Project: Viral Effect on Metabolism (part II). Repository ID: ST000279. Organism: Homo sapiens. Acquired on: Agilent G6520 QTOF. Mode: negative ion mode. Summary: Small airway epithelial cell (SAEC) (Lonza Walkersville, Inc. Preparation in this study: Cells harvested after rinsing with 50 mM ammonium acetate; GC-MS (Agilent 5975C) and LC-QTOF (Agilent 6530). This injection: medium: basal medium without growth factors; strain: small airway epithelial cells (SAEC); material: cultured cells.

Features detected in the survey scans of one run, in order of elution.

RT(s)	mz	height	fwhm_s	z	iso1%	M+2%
165	407.271	1.8e3	9	-	-	-
166	744.953	4.8e3	14	-	-	-
166	558.319	2.9e3	9	-	-	-
166	353.051	2.2e3	6	-	-	-
166	196.999	1.9e3	13	-	-	-
167	594.962	5.4e3	24	1	18	-
167	694.956	5.0e3	28	-	-	-
167	266.090	2.4e3	27	-	-	-
167	369.116	2.0e3	9	-	-	-
168	326.111	3.6e3	38	-	-	-
168	530.968	2.5e3	23	-	-	-
168	263.049	1.8e3	22	-	-	-
169	116.963	2.9e3	58	-	-	-
169	532.304	2.1e3	8	-	-	-
169	381.082	1.9e3	41	-	-	-
170	644.959	5.5e3	20	-	-	-
170	848.406	3.1e3	11	1	46	-
170	405.106	3.0e3	36	-	-	-
170	289.073	2.6e3	14	-	-	-
170	580.967	1.9e3	29	-	-	-
170	461.048	1.9e3	26	-	-	-
170	431.100	1.8e3	9	-	-	-
171	544.965	5.5e3	25	-	-	-
171	388.155	4.8e3	9	1	40	-
171	528.273	3.8e3	11	1	46	-
171	243.064	2.3e3	25	-	-	-
171	577.157	1.8e3	26	-	-	-
172	564.396	2.2e3	6	-	-	-
172	432.261	1.8e3	29	-	-	-
173	337.228	1.9e3	14	-	-	-
173	659.510	1.9e3	6	-	-	-
174	823.548	5.3e3	9	1	55	-
174	825.561	4.6e3	9	1	47	-
174	504.271	3.7e3	13	-	-	-
174	480.970	3.3e3	26	-	-	-
175	494.968	5.4e3	28	-	-	-
175	821.531	5.1e3	9	1	40	-
175	430.973	4.6e3	28	-	-	-
175	819.520	2.9e3	8	1	53	-
175	820.380	1.8e3	8	-	-	-
175	254.078	1.8e3	6	-	-	-
176	489.279	4.5e3	13	-	-	-
176	269.243	3.4e3	31	-	-	-
176	291.101	2.4e3	22	-	-	-
176	255.027	2.2e3	57	-	-	-
176	269.046	1.8e3	20	-	-	-
176	490.289	1.7e3	14	-	-	-
177	793.502	4.3e3	10	1	53	-
177	351.101	1.7e3	10	-	-	-
178	1115.649	3.8e3	10	1	59	34
178	267.230	2.0e3	10	-	-	-
178	181.067	1.8e3	9	-	-	-
179	767.485	4.8e3	11	1	53	-
179	759.514	1.9e3	10	-	-	-
179	222.134	1.7e3	39	-	-	-
180	444.972	5.2e3	33	-	-	-
180	401.056	3.3e3	6	-	-	-
180	1087.618	2.4e3	10	1	58	-
180	806.429	2.2e3	17	-	-	-
180	1113.632	2.0e3	9	1	70	-
181	365.240	4.5e3	10	-	-	-
181	409.264	3.6e3	8	-	-	-
181	741.470	3.1e3	8	-	-	-
181	453.283	2.6e3	14	-	-	-
183	513.307	3.0e3	12	-	-	-
183	395.249	2.9e3	9	-	-	-
183	257.048	2.9e3	44	-	-	-
183	194.988	2.8e3	57	-	-	-
183	323.210	2.1e3	6	-	-	-
183	439.275	2.0e3	8	-	-	-
183	287.222	1.9e3	50	-	-	-
183	197.001	1.8e3	8	-	-	-
184	502.291	4.6e3	12	1	41	-
184	351.223	3.4e3	13	-	-	-
184	691.452	2.5e3	18	1	49	-
184	557.331	2.2e3	8	-	-	-
185	351.220	4.1e3	11	-	-	-
185	500.277	3.3e3	13	1	41	-
185	481.311	3.2e3	19	-	-	-
185	474.273	3.0e3	11	-	-	-
185	287.101	2.9e3	69	-	-	-
185	176.984	2.5e3	57	-	-	-
185	820.409	2.3e3	13	-	-	-
185	174.059	2.2e3	53	-	-	-
185	716.515	1.7e3	31	-	-	-
186	778.399	3.1e3	13	1	48	-
186	777.553	2.6e3	19	-	-	-
186	693.465	2.3e3	18	-	-	-
187	476.281	3.3e3	15	1	42	-
187	556.281	3.2e3	8	-	-	-
187	367.211	2.6e3	10	-	-	-
188	1089.634	2.9e3	16	1	63	-
188	663.330	2.4e3	37	-	-	-
188	438.293	2.3e3	18	-	-	-
189	441.252	4.9e3	11	1	37	-
189	452.276	4.6e3	16	-	-	-
189	485.279	2.3e3	17	-	-	-
189	165.023	1.9e3	14	-	-	-
190	450.263	5.4e3	16	1	30	-
190	287.103	2.4e3	15	-	-	-
